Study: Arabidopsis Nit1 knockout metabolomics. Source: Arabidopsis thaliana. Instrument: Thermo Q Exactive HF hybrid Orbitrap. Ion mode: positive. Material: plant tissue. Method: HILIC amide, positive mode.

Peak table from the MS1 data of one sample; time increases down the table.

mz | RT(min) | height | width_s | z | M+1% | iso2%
103.8164 | 3.08 | 2.1e6 | 3 | - | - | -
102.8212 | 3.09 | 3.4e6 | 2 | - | - | -
105.4168 | 3.09 | 3.4e6 | 2 | - | - | -
103.8145 | 3.09 | 1.7e6 | 3 | - | - | -
112.1573 | 3.09 | 9.9e5 | 2 | - | - | -
416.4329 | 3.10 | 4.5e6 | 2 | - | - | -
108.1321 | 3.10 | 2.3e6 | 3 | - | - | -
105.4176 | 3.11 | 1.7e6 | 2 | - | - | -
216.1233 | 3.14 | 1.4e6 | 4 | - | - | -
175.1483 | 3.14 | 1.2e6 | 3 | - | - | -
74.0966 | 3.14 | 9.3e5 | 4 | - | - | -
241.1435 | 3.14 | 3.0e6 | 3 | 1 | 17 | -
133.0796 | 3.14 | 3.0e6 | 2 | - | - | -
102.1028 | 3.14 | 2.4e6 | 2 | - | - | -
310.1500 | 3.14 | 1.8e6 | 4 | 1 | 21 | -
296.1707 | 3.14 | 1.6e6 | 6 | - | - | -
284.1132 | 3.14 | 1.5e6 | 7 | - | - | -
193.1589 | 3.14 | 9.3e5 | 3 | - | - | -
95.0857 | 3.15 | 2.6e6 | 3 | - | - | -
381.1146 | 3.15 | 1.4e6 | 6 | 1 | 23 | -
217.1122 | 3.15 | 1.0e6 | 2 | - | - | -
346.0774 | 3.15 | 1.0e6 | 7 | - | - | -
120.0844 | 3.16 | 2.2e6 | 2 | - | - | -
442.1713 | 3.16 | 1.0e6 | 6 | 1 | 20 | -
86.0964 | 3.16 | 9.9e5 | 3 | - | - | -
180.0868 | 3.17 | 3.2e6 | 7 | 1 | 7 | -
124.0871 | 3.17 | 1.4e6 | 3 | - | - | -
86.0966 | 3.18 | 4.5e6 | 2 | 1 | 5 | -
85.0285 | 3.18 | 4.2e6 | 2 | - | - | -
426.1762 | 3.18 | 1.5e6 | 9 | 1 | 23 | -
105.1105 | 3.19 | 6.8e6 | 3 | - | - | -
95.0857 | 3.19 | 3.1e6 | 2 | - | - | -
268.2639 | 3.19 | 2.0e6 | 2 | 1 | 19 | -
165.1276 | 3.19 | 1.7e6 | 7 | - | - | -
99.0918 | 3.20 | 3.0e6 | 1 | - | - | -
223.1179 | 3.21 | 6.8e6 | 9 | - | - | -
125.1075 | 3.21 | 5.2e6 | 3 | 1 | 7 | -
85.0285 | 3.21 | 5.1e6 | 6 | 1 | 4 | -
242.0873 | 3.21 | 4.9e6 | 13 | 1 | 9 | -
145.0497 | 3.21 | 4.7e6 | 10 | 1 | 7 | -
175.0603 | 3.21 | 4.7e6 | 5 | 1 | 8 | 10
224.0768 | 3.21 | 3.9e6 | 12 | - | - | -
163.0755 | 3.21 | 2.9e6 | 6 | - | - | -
97.0286 | 3.21 | 2.9e6 | 6 | 1 | 4 | -
373.1286 | 3.21 | 2.8e6 | 9 | - | - | -
163.0602 | 3.21 | 2.7e6 | 10 | 1 | 8 | -
127.0391 | 3.21 | 2.4e6 | 10 | 1 | 8 | -
119.0527 | 3.21 | 2.4e6 | 8 | - | - | -
223.1331 | 3.21 | 2.2e6 | 9 | - | - | -
193.0862 | 3.21 | 2.0e6 | 5 | 1 | 13 | -
189.0396 | 3.21 | 1.6e6 | 13 | - | - | -
131.0493 | 3.21 | 1.5e6 | 6 | - | - | -
210.0973 | 3.21 | 1.3e6 | 5 | - | - | -
99.0806 | 3.21 | 1.2e6 | 10 | - | - | -
341.1389 | 3.21 | 1.1e6 | 7 | - | - | -
388.1606 | 3.21 | 1.1e6 | 8 | - | - | -
245.1000 | 3.21 | 1.0e6 | 8 | - | - | -
137.0599 | 3.21 | 9.2e5 | 8 | - | - | -
782.5693 | 3.22 | 2.2e6 | 16 | 1 | 45 | 27
114.1028 | 3.24 | 2.0e6 | 3 | - | - | -
174.1028 | 3.25 | 6.5e6 | 3 | 1 | 9 | -
486.2340 | 3.25 | 2.5e6 | 3 | 1 | 27 | -
486.3067 | 3.25 | 1.8e6 | 2 | 1 | 28 | -
83.0856 | 3.25 | 1.8e6 | 2 | - | - | -
196.0972 | 3.25 | 1.5e6 | 3 | 1 | 6 | -
133.0319 | 3.26 | 5.2e6 | 2 | - | - | -
129.1023 | 3.26 | 4.1e6 | 9 | - | - | -
191.1432 | 3.26 | 4.0e6 | 10 | 1 | 14 | -
130.0653 | 3.26 | 2.6e6 | 6 | - | - | -
418.2077 | 3.26 | 2.3e6 | 8 | 1 | 24 | -
204.0870 | 3.26 | 1.8e6 | 9 | - | - | -
200.0919 | 3.26 | 1.2e6 | 10 | - | - | -
319.2230 | 3.26 | 1.0e6 | 2 | - | - | -
241.1486 | 3.26 | 9.7e5 | 7 | - | - | -
374.1450 | 3.26 | 9.5e5 | 6 | - | - | -
151.0425 | 3.27 | 6.9e6 | 2 | 1 | 6 | -
83.0605 | 3.27 | 2.5e6 | 4 | - | - | -
371.2069 | 3.28 | 1.4e6 | 12 | 1 | 21 | -
69.0449 | 3.30 | 3.3e6 | 3 | - | - | -
221.1160 | 3.30 | 2.9e6 | 5 | - | - | -
302.1238 | 3.30 | 1.3e6 | 8 | - | - | -
98.0241 | 3.30 | 9.9e5 | 5 | - | - | -
133.0319 | 3.31 | 7.4e6 | 5 | - | - | -
406.2442 | 3.31 | 7.0e6 | 10 | 1 | 20 | -
780.5542 | 3.31 | 3.4e6 | 21 | 1 | 44 | -
184.0971 | 3.31 | 3.4e6 | 5 | 1 | 12 | -
171.1493 | 3.31 | 2.0e6 | 3 | - | - | -
90.0551 | 3.31 | 1.5e6 | 5 | - | - | -
366.2127 | 3.31 | 1.2e6 | 9 | - | - | -
133.1013 | 3.31 | 9.6e5 | 4 | - | - | -
224.1616 | 3.31 | 9.2e5 | 6 | - | - | -
216.1825 | 3.31 | 8.8e5 | 5 | - | - | -
220.1084 | 3.34 | 4.3e6 | 4 | - | - | -
147.0442 | 3.34 | 3.3e6 | 8 | - | - | -
220.1283 | 3.34 | 2.6e6 | 6 | - | - | -
220.1381 | 3.34 | 1.4e6 | 3 | - | - | -
246.1144 | 3.34 | 1.3e6 | 2 | - | - | -
92.0370 | 3.34 | 1.2e6 | 2 | - | - | -
220.1779 | 3.34 | 1.1e6 | 6 | - | - | -
207.0767 | 3.34 | 1.1e6 | 4 | - | - | -
207.0565 | 3.34 | 1.0e6 | 4 | - | - | -
225.0592 | 3.34 | 9.1e5 | 12 | - | - | -
129.1023 | 3.34 | 6.0e6 | 5 | 1 | 7 | -
409.1110 | 3.34 | 5.7e6 | 9 | 1 | 21 | -
432.1869 | 3.34 | 4.0e6 | 9 | 1 | 25 | -
225.0889 | 3.34 | 2.3e6 | 9 | - | - | -
91.0544 | 3.34 | 1.9e6 | 12 | - | - | -
119.0493 | 3.34 | 1.6e6 | 8 | - | - | -
220.1346 | 3.34 | 1.4e6 | 7 | - | - | -
508.2182 | 3.34 | 1.2e6 | 8 | - | - | -
192.0420 | 3.34 | 1.1e6 | 6 | - | - | -
662.2813 | 3.34 | 1.0e6 | 9 | - | - | -
224.0681 | 3.34 | 9.8e5 | 4 | - | - | -
347.0614 | 3.34 | 8.9e5 | 6 | - | - | -
388.1327 | 3.35 | 1.5e6 | 11 | - | - | -
209.0698 | 3.35 | 1.1e6 | 8 | - | - | -
150.0585 | 3.36 | 1.5e6 | 6 | - | - | -
104.1071 | 3.38 | 5.3e6 | 4 | - | - | -
175.0392 | 3.38 | 4.9e6 | 8 | 1 | 13 | -
174.0763 | 3.38 | 2.7e6 | 13 | - | - | -
133.0318 | 3.38 | 2.5e6 | 2 | - | - | -
149.1174 | 3.38 | 2.2e6 | 10 | - | - | -
364.0878 | 3.38 | 2.1e6 | 8 | - | - | -
426.0884 | 3.38 | 1.6e6 | 9 | - | - | -
139.0755 | 3.38 | 1.5e6 | 6 | 1 | 7 | -
406.1607 | 3.38 | 1.5e6 | 8 | - | - | -
795.2323 | 3.38 | 1.5e6 | 8 | - | - | -
86.0601 | 3.38 | 8.5e5 | 5 | - | - | -
88.0758 | 3.39 | 2.7e6 | 11 | - | - | -
163.1119 | 3.41 | 4.0e6 | 11 | - | - | -
329.2004 | 3.41 | 1.8e6 | 8 | - | - | -
778.5389 | 3.41 | 1.7e6 | 24 | - | - | -
372.1293 | 3.41 | 1.3e6 | 7 | - | - | -
158.0272 | 3.42 | 5.0e6 | 13 | - | - | -
104.0707 | 3.43 | 2.4e6 | 2 | - | - | -
192.0769 | 3.45 | 7.8e6 | 3 | 1 | 8 | -
161.1326 | 3.45 | 3.9e6 | 11 | 1 | 15 | -
388.2052 | 3.45 | 3.4e6 | 12 | - | - | -
425.1576 | 3.45 | 2.7e6 | 7 | 1 | 24 | 8
123.0806 | 3.45 | 2.2e6 | 8 | - | - | -
409.1837 | 3.45 | 1.6e6 | 7 | 1 | 25 | -
165.1276 | 3.45 | 1.4e6 | 10 | - | - | -
369.1912 | 3.45 | 1.0e6 | 17 | - | - | -
209.1449 | 3.45 | 9.8e5 | 9 | - | - | -
121.1013 | 3.45 | 9.5e5 | 7 | - | - | -
95.0856 | 3.45 | 6.4e6 | 7 | 1 | 9 | -
445.2549 | 3.45 | 4.1e6 | 9 | - | - | -
127.0867 | 3.45 | 1.1e6 | 3 | - | - | -
282.1556 | 3.46 | 3.4e6 | 5 | 1 | 9 | -
405.2318 | 3.47 | 6.3e6 | 7 | - | - | -
135.1169 | 3.47 | 5.7e6 | 11 | 1 | 10 | -
149.0963 | 3.47 | 4.7e6 | 10 | - | - | -
432.2596 | 3.47 | 2.8e6 | 7 | 1 | 22 | -
123.1169 | 3.47 | 2.3e6 | 6 | 1 | 11 | -
119.0857 | 3.47 | 2.0e6 | 12 | 1 | 10 | -
179.1433 | 3.47 | 1.8e6 | 11 | 1 | 15 | -
147.1169 | 3.47 | 1.7e6 | 7 | - | - | -
151.0755 | 3.47 | 1.0e6 | 9 | - | - | -
120.0446 | 3.47 | 2.8e6 | 3 | 1 | 11 | -
113.0598 | 3.47 | 1.4e6 | 11 | - | - | -
107.0856 | 3.47 | 1.0e6 | 10 | - | - | -
446.2583 | 3.47 | 9.7e5 | 7 | - | - | -
162.0762 | 3.47 | 8.7e5 | 5 | - | - | -
348.1659 | 3.47 | 8.7e5 | 8 | - | - | -
378.1763 | 3.50 | 5.7e6 | 9 | - | - | -
120.0446 | 3.50 | 4.1e6 | 4 | - | - | -
756.5544 | 3.50 | 2.8e6 | 23 | - | - | -
241.1436 | 3.50 | 2.8e6 | 10 | 1 | 16 | -
305.1499 | 3.50 | 2.6e6 | 16 | - | - | -
353.1922 | 3.50 | 2.6e6 | 6 | - | - | -
538.2290 | 3.50 | 2.3e6 | 8 | 1 | 34 | -
758.5696 | 3.50 | 2.1e6 | 29 | 1 | 50 | 17
174.1127 | 3.50 | 1.7e6 | 6 | - | - | -
94.0653 | 3.50 | 1.5e6 | 6 | - | - | -
381.1145 | 3.50 | 1.3e6 | 7 | - | - | -
300.1082 | 3.50 | 1.3e6 | 8 | - | - | -
779.5421 | 3.50 | 1.1e6 | 9 | - | - | -
223.1332 | 3.50 | 1.1e6 | 10 | - | - | -
296.1344 | 3.50 | 9.9e5 | 16 | - | - | -
346.0774 | 3.50 | 8.8e5 | 7 | - | - | -
167.0704 | 3.53 | 1.1e6 | 10 | - | - | -
100.0758 | 3.55 | 6.9e6 | 5 | - | - | -
130.0653 | 3.55 | 1.9e6 | 2 | - | - | -
88.0758 | 3.56 | 2.9e6 | 7 | 1 | 6 | -
268.1394 | 3.57 | 4.4e6 | 15 | 1 | 10 | -
118.0652 | 3.57 | 4.2e6 | 2 | - | - | -
192.0656 | 3.57 | 2.2e6 | 7 | 1 | 10 | -
144.0446 | 3.57 | 2.1e6 | 6 | - | - | -
598.2501 | 3.57 | 1.9e6 | 9 | 1 | 31 | -
220.0819 | 3.57 | 1.4e6 | 10 | 1 | 9 | -
123.9409 | 3.57 | 8.7e5 | 9 | - | - | -
362.0641 | 3.58 | 8.6e5 | 6 | 1 | 22 | -
302.1238 | 3.59 | 1.3e6 | 10 | - | - | -
193.0862 | 3.59 | 1.2e6 | 9 | 1 | 15 | -
137.0599 | 3.59 | 1.1e6 | 13 | - | - | -
324.1081 | 3.59 | 1.0e6 | 6 | - | - | -
147.0653 | 3.61 | 1.4e6 | 12 | - | - | -
156.1133 | 3.63 | 7.1e6 | 8 | 1 | 8 | -
205.0499 | 3.64 | 3.4e6 | 7 | 1 | 11 | -
139.9148 | 3.64 | 2.2e6 | 6 | - | - | -
343.1181 | 3.64 | 1.6e6 | 8 | 1 | 21 | -
163.0755 | 3.64 | 1.5e6 | 9 | - | - | -
373.1287 | 3.64 | 1.4e6 | 8 | 1 | 25 | -
227.1028 | 3.64 | 1.2e6 | 6 | 1 | 10 | -
165.0548 | 3.64 | 9.4e5 | 6 | - | - | -
73.0649 | 3.64 | 1.4e6 | 8 | - | - | -
184.0607 | 3.66 | 8.0e6 | 2 | 1 | 8 | -
213.1488 | 3.66 | 6.4e6 | 1 | - | - | -
270.1551 | 3.66 | 5.1e6 | 8 | 1 | 10 | -
229.1438 | 3.66 | 4.6e6 | 1 | - | - | -
135.1170 | 3.66 | 3.2e6 | 2 | - | - | -
253.1285 | 3.66 | 2.8e6 | 8 | 1 | 12 | -
194.0484 | 3.66 | 2.5e6 | 1 | - | - | -
240.0869 | 3.66 | 2.4e6 | 2 | - | - | -
200.0920 | 3.66 | 2.2e6 | 4 | 1 | 9 | -
130.0501 | 3.66 | 1.9e6 | 20 | 1 | 16 | -
277.1109 | 3.66 | 1.9e6 | 1 | - | - | -
254.1026 | 3.66 | 1.8e6 | 2 | - | - | -
109.1014 | 3.66 | 1.7e6 | 2 | - | - | -
92.0370 | 3.66 | 1.4e6 | 7 | - | - | -
227.1281 | 3.66 | 1.3e6 | 2 | - | - | -
153.1276 | 3.66 | 1.3e6 | 2 | - | - | -
307.0851 | 3.66 | 1.2e6 | 1 | - | - | -
160.0606 | 3.66 | 1.1e6 | 3 | - | - | -
192.0505 | 3.66 | 1.1e6 | 18 | - | - | -
133.1013 | 3.66 | 9.7e5 | 2 | - | - | -
131.0493 | 3.66 | 9.6e5 | 8 | - | - | -
171.0654 | 3.66 | 9.0e5 | 2 | - | - | -
105.0701 | 3.66 | 8.6e5 | 4 | - | - | -
228.0869 | 3.66 | 7.0e6 | 5 | 1 | 10 | -
571.4730 | 3.66 | 5.6e6 | 1 | 1 | 45 | -
760.5134 | 3.66 | 4.9e6 | 2 | 1 | 46 | -
174.0764 | 3.66 | 3.9e6 | 3 | 1 | 10 | -
573.4888 | 3.66 | 3.6e6 | 2 | 1 | 46 | -
264.1269 | 3.66 | 3.5e6 | 1 | - | - | -
227.1645 | 3.66 | 3.1e6 | 4 | 1 | 17 | -
369.1186 | 3.66 | 3.1e6 | 8 | 1 | 20 | -
762.5282 | 3.66 | 3.0e6 | 2 | 1 | 40 | -
212.1033 | 3.66 | 2.6e6 | 4 | 1 | 9 | -
263.0953 | 3.66 | 2.3e6 | 1 | - | - | -
575.5045 | 3.66 | 2.0e6 | 2 | - | - | -
176.0378 | 3.66 | 1.6e6 | 15 | - | - | -
757.5578 | 3.66 | 1.4e6 | 21 | - | - | -
743.4873 | 3.66 | 1.4e6 | 1 | - | - | -
764.5438 | 3.66 | 1.3e6 | 2 | - | - | -
195.1230 | 3.66 | 1.3e6 | 2 | - | - | -
834.5408 | 3.66 | 1.1e6 | 2 | - | - | -
400.1608 | 3.66 | 9.9e5 | 3 | 1 | 18 | -
310.1500 | 3.66 | 9.8e5 | 18 | - | - | -
549.4888 | 3.66 | 9.7e5 | 2 | - | - | -
389.2182 | 3.66 | 9.1e5 | 3 | 1 | 22 | -
317.1501 | 3.66 | 8.5e5 | 7 | 1 | 36 | -
432.2597 | 3.67 | 1.7e6 | 4 | 1 | 23 | -
102.1279 | 3.68 | 2.7e6 | 2 | - | - | -
130.1592 | 3.69 | 1.4e6 | 4 | - | - | -
284.1132 | 3.69 | 9.2e5 | 11 | - | - | -
558.1913 | 3.69 | 8.8e5 | 3 | 1 | 29 | -
176.0919 | 3.73 | 1.5e6 | 8 | 1 | 7 | -
146.0636 | 3.73 | 1.2e6 | 28 | - | - | -
88.0758 | 3.73 | 2.9e6 | 10 | - | - | -
252.1094 | 3.77 | 1.3e6 | 12 | 1 | 12 | -
379.1799 | 3.77 | 1.0e6 | 15 | - | - | -
282.0613 | 3.77 | 9.6e5 | 7 | 1 | 17 | -
154.0500 | 3.77 | 1.9e6 | 22 | - | - | -
199.0967 | 3.80 | 1.7e6 | 17 | 1 | 9 | -
233.0594 | 3.80 | 1.2e6 | 10 | 1 | 8 | -
92.0370 | 3.80 | 1.0e6 | 4 | - | - | -
151.0755 | 3.80 | 9.1e5 | 8 | 1 | 11 | -
282.0976 | 3.80 | 1.8e6 | 11 | 1 | 15 | -
85.0649 | 3.80 | 1.1e6 | 3 | - | - | -
124.0395 | 3.86 | 4.0e6 | 3 | - | - | -
353.1924 | 3.87 | 2.8e6 | 12 | 1 | 17 | -
230.1027 | 3.87 | 2.3e6 | 7 | - | - | -
361.1498 | 3.87 | 1.2e6 | 17 | - | - | -
92.0370 | 3.87 | 8.8e5 | 8 | - | - | -
187.0539 | 3.87 | 8.5e5 | 11 | 1 | 8 | -
85.0650 | 3.91 | 1.6e6 | 9 | 1 | 7 | -
282.1552 | 3.92 | 3.0e6 | 11 | 1 | 12 | -
425.1578 | 3.92 | 1.5e6 | 12 | 1 | 21 | 7
130.1592 | 3.93 | 1.7e6 | 7 | - | - | -
158.0272 | 3.96 | 4.7e6 | 6 | - | - | -
214.0778 | 3.96 | 8.7e5 | 3 | - | - | -
232.1198 | 3.97 | 1.1e6 | 36 | - | - | -
409.1838 | 3.98 | 2.6e6 | 18 | 1 | 22 | -
130.1592 | 3.98 | 1.7e6 | 7 | - | - | -
92.0370 | 3.98 | 1.1e6 | 4 | - | - | -
113.0598 | 3.98 | 1.0e6 | 13 | 1 | 6 | -
369.1913 | 3.98 | 8.7e5 | 7 | 1 | 23 | -
131.0493 | 4.03 | 3.4e6 | 2 | - | - | -
118.0653 | 4.06 | 2.6e6 | 13 | - | - | -
135.1017 | 4.06 | 1.7e6 | 6 | - | - | -
148.0606 | 4.06 | 1.1e6 | 8 | 1 | 9 | -
381.0951 | 4.06 | 6.7e6 | 10 | 1 | 17 | 6
365.1211 | 4.06 | 6.1e6 | 10 | 1 | 16 | 3
162.0551 | 4.06 | 5.8e6 | 10 | 1 | 10 | -
103.0544 | 4.06 | 3.1e6 | 3 | - | - | -
323.1639 | 4.06 | 2.1e6 | 10 | 1 | 13 | 5
411.1632 | 4.06 | 1.6e6 | 15 | 1 | 17 | -
272.1132 | 4.06 | 1.2e6 | 7 | 1 | 14 | -
427.1372 | 4.06 | 1.2e6 | 15 | 1 | 19 | -
312.1656 | 4.06 | 9.1e5 | 15 | - | - | -
192.0657 | 4.06 | 8.7e5 | 10 | 1 | 12 | -
130.1592 | 4.10 | 1.8e6 | 3 | - | - | -
170.1177 | 4.10 | 5.1e6 | 63 | - | - | -
188.1284 | 4.10 | 2.7e6 | 62 | - | - | -
135.1017 | 4.11 | 2.1e6 | 3 | - | - | -
406.2078 | 4.12 | 4.8e6 | 24 | 1 | 21 | -
720.5548 | 4.12 | 1.0e6 | 14 | 1 | 46 | -
315.1343 | 4.12 | 1.0e6 | 15 | - | - | -
225.0871 | 4.14 | 1.6e6 | 5 | 1 | 9 | -
135.1017 | 4.16 | 2.2e6 | 5 | 1 | 8 | -
105.0700 | 4.17 | 9.0e5 | 18 | - | - | -
131.0493 | 4.18 | 7.7e6 | 3 | - | - | -
189.1276 | 4.18 | 2.5e6 | 8 | 1 | 16 | -
130.1592 | 4.18 | 1.9e6 | 5 | - | - | -
385.1473 | 4.18 | 1.2e6 | 11 | - | - | -
92.0370 | 4.18 | 9.1e5 | 4 | - | - | -
289.0558 | 4.19 | 3.8e6 | 12 | 1 | 13 | -
270.1187 | 4.19 | 1.2e6 | 10 | 1 | 8 | -
73.0649 | 4.21 | 9.4e5 | 10 | - | - | -
130.1592 | 4.22 | 2.0e6 | 2 | - | - | -
253.1284 | 4.22 | 2.5e6 | 10 | 1 | 11 | -
127.0391 | 4.22 | 2.1e6 | 10 | - | - | -
270.1550 | 4.22 | 1.9e6 | 11 | 1 | 10 | -
306.1187 | 4.22 | 9.6e5 | 13 | - | - | -
380.1920 | 4.23 | 5.1e6 | 11 | 1 | 20 | 3
280.1394 | 4.23 | 1.1e6 | 9 | - | - | -
418.2075 | 4.23 | 9.4e5 | 12 | 1 | 19 | -
88.0758 | 4.24 | 3.0e6 | 31 | - | - | -
307.1295 | 4.25 | 9.3e5 | 7 | 1 | 25 | -
236.1131 | 4.26 | 1.2e6 | 7 | 1 | 10 | -
151.0755 | 4.26 | 1.1e6 | 6 | 1 | 12 | -
298.0561 | 4.27 | 8.9e5 | 13 | - | - | -
144.9823 | 4.28 | 6.1e6 | 84 | 1 | 5 | -
503.3220 | 4.29 | 2.4e6 | 7 | - | - | -
225.1123 | 4.29 | 1.9e6 | 5 | 1 | 13 | -
243.1230 | 4.29 | 1.7e6 | 4 | 1 | 13 | -
319.1292 | 4.29 | 1.4e6 | 8 | - | - | -
261.1336 | 4.29 | 1.3e6 | 4 | 1 | 17 | -
207.1017 | 4.29 | 1.0e6 | 5 | 1 | 14 | -
782.5693 | 4.30 | 1.2e6 | 4 | 1 | 45 | 24
191.1028 | 4.30 | 1.0e6 | 7 | - | - | -
164.0789 | 4.30 | 3.2e6 | 10 | - | - | -
118.0652 | 4.30 | 2.5e6 | 10 | - | - | -
103.0544 | 4.31 | 5.5e6 | 10 | - | - | -
127.0391 | 4.31 | 2.8e6 | 3 | - | - | -
780.5543 | 4.31 | 1.7e6 | 6 | 1 | 45 | -
339.1766 | 4.31 | 9.4e5 | 10 | - | - | -
404.2283 | 4.34 | 7.4e6 | 9 | 1 | 21 | 4
161.0599 | 4.34 | 7.0e6 | 9 | - | - | -
211.0968 | 4.34 | 5.1e6 | 9 | 1 | 10 | -
102.1280 | 4.34 | 4.3e6 | 4 | - | - | -
180.0868 | 4.34 | 3.8e6 | 11 | 1 | 6 | -
316.0667 | 4.34 | 2.4e6 | 19 | - | - | -
756.5543 | 4.34 | 2.0e6 | 4 | - | - | -
758.5697 | 4.34 | 1.9e6 | 6 | 1 | 48 | 14
778.5387 | 4.34 | 1.4e6 | 3 | 1 | 48 | -
369.1912 | 4.34 | 1.2e6 | 8 | 1 | 20 | -
136.0619 | 4.35 | 6.6e6 | 2 | - | - | -
130.1592 | 4.35 | 2.0e6 | 2 | - | - | -
268.1395 | 4.37 | 6.7e6 | 8 | 1 | 10 | -
411.1056 | 4.37 | 6.6e6 | 5 | 1 | 19 | 6
395.1318 | 4.37 | 6.4e6 | 5 | 1 | 18 | -
127.0391 | 4.37 | 4.1e6 | 6 | - | - | -
321.1449 | 4.37 | 4.0e6 | 6 | - | - | -
88.0758 | 4.37 | 2.8e6 | 4 | - | - | -
133.0649 | 4.37 | 2.5e6 | 10 | 1 | 10 | -
291.1740 | 4.37 | 2.4e6 | 8 | 1 | 12 | -
318.1551 | 4.37 | 2.3e6 | 7 | 1 | 14 | -
392.1813 | 4.37 | 1.8e6 | 8 | - | - | -
182.0814 | 4.37 | 1.5e6 | 7 | 1 | 9 | -
311.0741 | 4.37 | 1.3e6 | 8 | - | - | -
89.0598 | 4.37 | 1.2e6 | 8 | - | - | -
757.5579 | 4.37 | 9.9e5 | 4 | - | - | -
373.1496 | 4.37 | 9.1e5 | 10 | 1 | 15 | -
194.1542 | 4.38 | 1.4e6 | 186 | - | - | -
508.2040 | 4.39 | 8.7e5 | 5 | 1 | 23 | -
219.1018 | 4.42 | 3.0e6 | 8 | 1 | 13 | -
540.2446 | 4.44 | 7.5e6 | 7 | 1 | 27 | 7
227.0916 | 4.44 | 1.1e6 | 9 | 1 | 10 | -
111.0554 | 4.44 | 9.0e5 | 35 | - | - | -
291.2361 | 4.45 | 2.9e6 | 9 | 1 | 18 | -
92.0370 | 4.45 | 1.1e6 | 3 | - | - | -
323.2584 | 4.45 | 9.8e5 | 13 | 1 | 22 | -
204.1420 | 4.45 | 8.6e5 | 9 | - | - | -
146.0635 | 4.46 | 1.4e6 | 52 | - | - | -
137.0590 | 4.46 | 1.1e6 | 7 | - | - | -
144.0657 | 4.47 | 1.9e6 | 2 | - | - | -
286.1288 | 4.47 | 1.4e6 | 10 | 1 | 14 | -
257.1134 | 4.47 | 9.8e5 | 8 | - | - | -
88.0758 | 4.48 | 2.8e6 | 16 | - | - | -
158.0272 | 4.48 | 4.7e6 | 5 | - | - | -
126.0551 | 4.50 | 2.6e6 | 3 | 1 | 6 | -
144.0657 | 4.51 | 6.1e6 | 4 | 1 | 7 | -
74.0965 | 4.51 | 2.1e6 | 4 | 1 | 5 | -
492.1506 | 4.51 | 1.3e6 | 7 | 1 | 23 | -
538.2290 | 4.53 | 6.1e6 | 5 | 1 | 29 | -
130.1592 | 4.53 | 3.3e6 | 15 | - | - | -
343.1756 | 4.53 | 1.0e6 | 9 | - | - | -
282.0976 | 4.53 | 9.5e5 | 8 | 1 | 14 | -
